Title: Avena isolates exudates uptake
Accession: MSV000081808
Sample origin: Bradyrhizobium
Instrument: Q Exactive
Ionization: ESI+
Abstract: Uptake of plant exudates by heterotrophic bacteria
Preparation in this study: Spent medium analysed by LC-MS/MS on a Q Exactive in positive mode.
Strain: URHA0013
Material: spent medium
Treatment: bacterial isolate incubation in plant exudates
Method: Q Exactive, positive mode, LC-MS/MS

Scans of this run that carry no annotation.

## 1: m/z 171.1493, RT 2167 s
# vs (> 50 %)
171.150, 89.072
# s (15–50 %)
72.045
# m (4–15 %)
83.087

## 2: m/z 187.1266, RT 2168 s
# vs (> 50 %)
88.022, 187.127
# s (15–50 %)
163.019, 181.029
# m (4–15 %)
83.087
# w (≤ 4 %)
105.049, 182.033, 142.069

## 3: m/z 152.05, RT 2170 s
# vs (> 50 %)
152.048
# s (15–50 %)
59.074, 58.066
# w (≤ 4 %)
107.086, 62.996, 64.023

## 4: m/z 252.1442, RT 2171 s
# vs (> 50 %)
252.145, 98.985
# s (15–50 %)
104.108
# w (≤ 4 %)
218.024

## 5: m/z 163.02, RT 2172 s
# vs (> 50 %)
163.019
# s (15–50 %)
105.034
# m (4–15 %)
139.018, 121.009, 121.018
# w (≤ 4 %)
117.054

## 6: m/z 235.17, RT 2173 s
# vs (> 50 %)
235.170
# m (4–15 %)
144.993, 128.954
# w (≤ 4 %)
179.107, 79.876, 69.962, 160.926

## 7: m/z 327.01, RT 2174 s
# vs (> 50 %)
98.985
# s (15–50 %)
174.992
# m (4–15 %)
251.001

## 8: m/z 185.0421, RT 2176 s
# vs (> 50 %)
163.019, 181.029
# s (15–50 %)
88.022
# m (4–15 %)
130.939
# w (≤ 4 %)
164.021

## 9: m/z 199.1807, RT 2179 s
# vs (> 50 %)
74.097, 199.182
# s (15–50 %)
100.076, 111.118, 69.071
# m (4–15 %)
175.986, 154.135
# w (≤ 4 %)
83.086, 95.061

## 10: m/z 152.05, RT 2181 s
# vs (> 50 %)
152.048
# s (15–50 %)
59.074, 58.066
# w (≤ 4 %)
107.086, 102.027

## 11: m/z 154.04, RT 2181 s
# vs (> 50 %)
131.962, 59.074, 149.972
# m (4–15 %)
58.066, 73.077, 97.016

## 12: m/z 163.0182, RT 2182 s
# vs (> 50 %)
163.019
# s (15–50 %)
105.034
# m (4–15 %)
139.019
# w (≤ 4 %)
69.971, 129.861

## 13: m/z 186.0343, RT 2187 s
# vs (> 50 %)
163.019, 181.029
# s (15–50 %)
88.022
# m (4–15 %)
139.019
# w (≤ 4 %)
83.086

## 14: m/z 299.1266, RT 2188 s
# vs (> 50 %)
187.002
# s (15–50 %)
130.939, 243.064
# w (≤ 4 %)
52.982, 111.910

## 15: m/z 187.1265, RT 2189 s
# vs (> 50 %)
88.022, 187.127
# s (15–50 %)
181.030, 163.018, 83.087
# w (≤ 4 %)
182.033

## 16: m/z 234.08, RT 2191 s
# vs (> 50 %)
234.077, 144.994
# s (15–50 %)
112.074, 128.954
# m (4–15 %)
88.022, 205.122

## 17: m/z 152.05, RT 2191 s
# vs (> 50 %)
152.048
# s (15–50 %)
59.074, 58.066
# w (≤ 4 %)
140.019, 56.963

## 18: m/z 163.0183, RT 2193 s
# vs (> 50 %)
163.019
# s (15–50 %)
105.034
# m (4–15 %)
139.019, 145.066, 78.953, 90.090, 121.066
# w (≤ 4 %)
62.943

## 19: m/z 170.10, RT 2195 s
# vs (> 50 %)
170.097, 89.072
# s (15–50 %)
72.045
# w (≤ 4 %)
104.066

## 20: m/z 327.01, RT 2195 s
# vs (> 50 %)
98.985
# s (15–50 %)
174.992
# m (4–15 %)
251.002
# w (≤ 4 %)
103.960, 212.850, 245.059, 141.066

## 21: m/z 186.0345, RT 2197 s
# vs (> 50 %)
163.019, 181.029
# s (15–50 %)
88.022
# m (4–15 %)
130.939
# w (≤ 4 %)
83.086

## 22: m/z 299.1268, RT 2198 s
# vs (> 50 %)
187.002, 130.939
# m (4–15 %)
153.014, 243.065, 57.071, 235.281, 125.026, 291.846, 67.039

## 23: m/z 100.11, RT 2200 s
# vs (> 50 %)
55.055, 83.086, 56.966
# s (15–50 %)
71.953, 100.113, 83.050
# m (4–15 %)
59.062, 86.913

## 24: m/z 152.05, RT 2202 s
# vs (> 50 %)
152.048
# s (15–50 %)
59.074, 58.066
# w (≤ 4 %)
61.982

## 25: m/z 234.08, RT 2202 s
# vs (> 50 %)
234.078, 144.994
# s (15–50 %)
128.954
# m (4–15 %)
112.074, 71.065, 61.908

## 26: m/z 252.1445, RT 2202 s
# vs (> 50 %)
252.145, 98.985
# s (15–50 %)
104.108
# m (4–15 %)
132.102, 212.836, 150.840
# w (≤ 4 %)
86.105, 129.086, 61.985

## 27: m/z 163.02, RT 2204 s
# vs (> 50 %)
163.019
# s (15–50 %)
105.034
# m (4–15 %)
121.009, 139.019
# w (≤ 4 %)
142.016

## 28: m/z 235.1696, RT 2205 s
# vs (> 50 %)
235.170
# m (4–15 %)
128.954, 144.994, 57.071, 75.107, 196.858, 96.005, 51.013, 88.109, 61.982

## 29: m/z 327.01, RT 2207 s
# vs (> 50 %)
98.985
# s (15–50 %)
174.993, 251.002

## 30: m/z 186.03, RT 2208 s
# vs (> 50 %)
181.030, 163.019
# s (15–50 %)
88.022
# m (4–15 %)
83.086, 130.939, 164.021
# w (≤ 4 %)
151.088, 121.008, 109.114

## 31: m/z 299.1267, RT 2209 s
# vs (> 50 %)
187.002
# s (15–50 %)
130.939, 243.064
# m (4–15 %)
153.014, 296.053, 164.935, 101.112, 59.972
# w (≤ 4 %)
50.942

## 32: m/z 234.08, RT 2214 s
# vs (> 50 %)
234.077, 144.994
# s (15–50 %)
128.954
# m (4–15 %)
112.074, 215.883, 229.875, 59.958, 63.893

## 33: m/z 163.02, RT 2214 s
# vs (> 50 %)
163.019
# s (15–50 %)
105.034
# m (4–15 %)
121.008, 139.019, 93.899

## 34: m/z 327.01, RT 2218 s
# vs (> 50 %)
98.985
# s (15–50 %)
174.993, 251.001
# w (≤ 4 %)
246.919, 208.214, 215.802, 276.067

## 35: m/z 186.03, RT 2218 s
# vs (> 50 %)
163.019, 181.029, 88.022
# m (4–15 %)
138.056, 130.939
# w (≤ 4 %)
92.958, 93.099, 63.883

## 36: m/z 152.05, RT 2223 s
# vs (> 50 %)
152.048
# s (15–50 %)
59.074, 58.066
# w (≤ 4 %)
81.071, 94.065, 111.030, 55.061, 60.912

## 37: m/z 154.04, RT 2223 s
# vs (> 50 %)
149.972, 131.962
# s (15–50 %)
59.074, 58.066
# m (4–15 %)
111.886, 69.962, 51.929

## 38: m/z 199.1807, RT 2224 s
# vs (> 50 %)
74.097, 199.182
# s (15–50 %)
111.118, 100.077, 69.071
# w (≤ 4 %)
95.061, 175.986

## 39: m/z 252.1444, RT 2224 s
# vs (> 50 %)
252.145
# s (15–50 %)
98.985, 104.108
# m (4–15 %)
132.102
# w (≤ 4 %)
136.957, 221.049, 91.042

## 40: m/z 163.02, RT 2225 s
# vs (> 50 %)
163.019
# s (15–50 %)
105.034
# m (4–15 %)
139.019, 119.979
# w (≤ 4 %)
83.897, 63.069, 50.025

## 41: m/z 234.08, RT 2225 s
# vs (> 50 %)
234.078, 144.994
# s (15–50 %)
128.954
# m (4–15 %)
112.074, 88.022, 179.107, 53.954, 54.077

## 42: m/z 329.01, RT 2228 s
# vs (> 50 %)
98.985
# s (15–50 %)
174.993
# m (4–15 %)
176.990, 212.825, 325.924
# w (≤ 4 %)
130.870, 97.026, 132.970

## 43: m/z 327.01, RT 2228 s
# vs (> 50 %)
98.985
# s (15–50 %)
174.993, 251.001
# m (4–15 %)
78.066, 145.833, 181.807, 106.923, 60.061

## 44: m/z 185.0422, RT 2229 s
# vs (> 50 %)
163.019, 181.029, 88.022
# m (4–15 %)
130.939, 80.921, 66.925

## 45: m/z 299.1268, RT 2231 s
# vs (> 50 %)
187.002
# s (15–50 %)
130.939
# m (4–15 %)
243.064, 261.819, 212.839, 292.205, 157.202, 122.923, 162.096

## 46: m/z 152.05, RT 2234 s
# vs (> 50 %)
152.048
# s (15–50 %)
59.074, 58.066
# m (4–15 %)
107.086
# w (≤ 4 %)
66.019

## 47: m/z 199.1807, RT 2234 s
# vs (> 50 %)
74.097, 199.181
# s (15–50 %)
111.118, 100.076, 69.071
# m (4–15 %)
175.986, 95.061, 154.134

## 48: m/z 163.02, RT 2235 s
# vs (> 50 %)
163.019
# s (15–50 %)
105.034
# m (4–15 %)
139.018, 121.008
# w (≤ 4 %)
119.139

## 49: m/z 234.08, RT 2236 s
# vs (> 50 %)
234.078, 144.994
# m (4–15 %)
128.954, 112.074, 88.023, 192.906, 79.098, 77.027

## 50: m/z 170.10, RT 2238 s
# vs (> 50 %)
170.097
# s (15–50 %)
89.072, 72.045
# w (≤ 4 %)
114.963, 53.016

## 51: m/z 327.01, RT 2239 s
# vs (> 50 %)
98.985, 174.993
# s (15–50 %)
251.001
# m (4–15 %)
231.226, 79.957
# w (≤ 4 %)
60.920, 80.903

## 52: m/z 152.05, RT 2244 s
# vs (> 50 %)
152.048
# s (15–50 %)
59.074
# m (4–15 %)
58.066
# w (≤ 4 %)
107.086, 84.926

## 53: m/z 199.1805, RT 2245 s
# vs (> 50 %)
74.097, 199.181
# s (15–50 %)
100.077, 69.071, 111.118
# m (4–15 %)
154.134
# w (≤ 4 %)
107.061

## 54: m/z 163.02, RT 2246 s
# vs (> 50 %)
163.019
# s (15–50 %)
105.034
# m (4–15 %)
139.018, 143.992

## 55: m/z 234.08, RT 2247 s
# vs (> 50 %)
234.077, 144.994
# m (4–15 %)
112.074, 128.954, 224.060, 133.099, 98.090

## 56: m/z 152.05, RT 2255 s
# vs (> 50 %)
152.048
# s (15–50 %)
59.074
# m (4–15 %)
58.066
# w (≤ 4 %)
107.086, 82.023, 75.110, 52.915

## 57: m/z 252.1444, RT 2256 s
# vs (> 50 %)
252.144, 98.985, 104.108
# m (4–15 %)
132.103, 174.992, 187.889, 123.014, 92.073
# w (≤ 4 %)
96.036, 76.935

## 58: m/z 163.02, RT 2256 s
# vs (> 50 %)
163.019
# s (15–50 %)
105.034
# m (4–15 %)
139.019, 121.008, 131.824
# w (≤ 4 %)
87.006

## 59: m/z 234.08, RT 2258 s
# vs (> 50 %)
234.077, 144.993
# s (15–50 %)
128.954, 112.074
# m (4–15 %)
187.095

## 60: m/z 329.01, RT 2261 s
# vs (> 50 %)
98.985
# s (15–50 %)
174.992, 176.990
# m (4–15 %)
252.999, 321.660, 111.999, 250.996
# w (≤ 4 %)
58.026

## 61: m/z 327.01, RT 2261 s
# vs (> 50 %)
98.985, 174.993
# s (15–50 %)
251.001
# m (4–15 %)
202.250, 124.944, 63.936
# w (≤ 4 %)
143.023, 52.010

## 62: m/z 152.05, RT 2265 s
# vs (> 50 %)
152.048
# s (15–50 %)
59.074, 58.066
# w (≤ 4 %)
94.087, 62.943, 55.935

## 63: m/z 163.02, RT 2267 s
# vs (> 50 %)
163.019
# s (15–50 %)
105.034
# m (4–15 %)
139.019
# w (≤ 4 %)
118.093

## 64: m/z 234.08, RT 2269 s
# vs (> 50 %)
234.077, 144.993
# s (15–50 %)
128.954, 112.074
# m (4–15 %)
88.023, 219.090

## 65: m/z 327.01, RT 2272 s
# vs (> 50 %)
98.985, 174.993
# s (15–50 %)
251.000
# m (4–15 %)
215.188, 142.935, 50.982

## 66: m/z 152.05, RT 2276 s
# vs (> 50 %)
152.048
# s (15–50 %)
59.074
# m (4–15 %)
58.066
# w (≤ 4 %)
149.161

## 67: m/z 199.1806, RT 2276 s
# vs (> 50 %)
74.097, 199.182
# s (15–50 %)
100.077, 111.118, 69.071
# m (4–15 %)
95.061
# w (≤ 4 %)
154.134

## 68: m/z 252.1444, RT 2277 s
# vs (> 50 %)
252.145, 98.985
# s (15–50 %)
104.108
# m (4–15 %)
121.978
# w (≤ 4 %)
106.126

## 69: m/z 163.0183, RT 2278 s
# vs (> 50 %)
163.019
# s (15–50 %)
105.034
# m (4–15 %)
139.019
# w (≤ 4 %)
121.008, 139.920, 121.017

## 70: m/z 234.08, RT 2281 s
# vs (> 50 %)
144.993, 234.077
# s (15–50 %)
128.954, 112.074
# m (4–15 %)
94.931, 56.044

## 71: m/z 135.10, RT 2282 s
# vs (> 50 %)
107.086

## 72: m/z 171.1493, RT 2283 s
# vs (> 50 %)
171.150, 89.072
# s (15–50 %)
72.045
# m (4–15 %)
83.086
# w (≤ 4 %)
114.962

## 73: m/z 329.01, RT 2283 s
# vs (> 50 %)
98.985
# s (15–50 %)
174.993
# m (4–15 %)
176.990, 252.997, 235.264
# w (≤ 4 %)
284.791, 97.052, 55.052

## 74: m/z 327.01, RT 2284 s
# vs (> 50 %)
98.985
# s (15–50 %)
174.993, 251.000
# w (≤ 4 %)
89.974

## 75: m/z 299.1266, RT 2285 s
# vs (> 50 %)
187.002, 130.939
# s (15–50 %)
243.064
# m (4–15 %)
153.014, 57.071

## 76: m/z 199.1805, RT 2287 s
# vs (> 50 %)
74.097, 199.181
# s (15–50 %)
111.117, 100.077, 69.071
# m (4–15 %)
95.061
# w (≤ 4 %)
154.135, 117.056, 188.203, 83.087

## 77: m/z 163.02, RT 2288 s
# vs (> 50 %)
163.019
# s (15–50 %)
105.034
# m (4–15 %)
139.019, 68.906
# w (≤ 4 %)
135.860, 95.039, 85.090

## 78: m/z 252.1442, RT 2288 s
# vs (> 50 %)
252.145, 98.985
# s (15–50 %)
104.108
# m (4–15 %)
221.167, 94.953
# w (≤ 4 %)
51.923, 182.841, 51.970

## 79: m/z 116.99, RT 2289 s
# vs (> 50 %)
98.976, 88.076, 116.987, 59.074
# s (15–50 %)
70.066, 58.066, 56.966
# m (4–15 %)
72.046, 59.050, 71.953, 53.083

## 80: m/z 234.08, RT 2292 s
# vs (> 50 %)
234.078, 144.993
# s (15–50 %)
128.954
# m (4–15 %)
112.074, 92.871, 186.070, 179.108, 151.046

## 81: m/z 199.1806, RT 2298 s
# vs (> 50 %)
74.097, 199.181
# s (15–50 %)
100.076, 69.071, 111.117
# w (≤ 4 %)
68.891, 95.061, 154.135

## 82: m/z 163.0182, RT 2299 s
# vs (> 50 %)
163.019
# m (4–15 %)
105.034, 139.019, 121.009, 78.953
# w (≤ 4 %)
69.963

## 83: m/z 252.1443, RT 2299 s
# vs (> 50 %)
252.144, 98.985
# s (15–50 %)
104.108
# m (4–15 %)
156.755, 93.632, 52.573, 77.782, 66.803, 50.248, 94.671

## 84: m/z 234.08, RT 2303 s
# vs (> 50 %)
234.078, 144.993
# s (15–50 %)
128.954, 112.074
# m (4–15 %)
65.988, 156.056, 187.167, 88.023

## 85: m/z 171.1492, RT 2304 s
# vs (> 50 %)
171.150, 89.072
# s (15–50 %)
72.045
# w (≤ 4 %)
83.086

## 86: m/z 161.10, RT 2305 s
# vs (> 50 %)
161.096
# s (15–50 %)
119.020, 133.065
# m (4–15 %)
112.027, 120.053

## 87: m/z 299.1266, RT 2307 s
# vs (> 50 %)
187.002
# s (15–50 %)
130.939
# m (4–15 %)
243.064, 57.071, 192.044, 87.083
# w (≤ 4 %)
62.037, 82.113

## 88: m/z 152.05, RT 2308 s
# vs (> 50 %)
152.048
# s (15–50 %)
59.074, 58.066
# w (≤ 4 %)
107.086

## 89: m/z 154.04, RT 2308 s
# vs (> 50 %)
149.972, 131.962
# s (15–50 %)
59.074, 58.066

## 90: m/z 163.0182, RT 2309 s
# vs (> 50 %)
163.019
# s (15–50 %)
105.034
# m (4–15 %)
139.019, 121.008
# w (≤ 4 %)
151.817, 62.028

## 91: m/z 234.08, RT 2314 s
# vs (> 50 %)
234.077, 144.993
# s (15–50 %)
128.954
# m (4–15 %)
88.022, 112.074
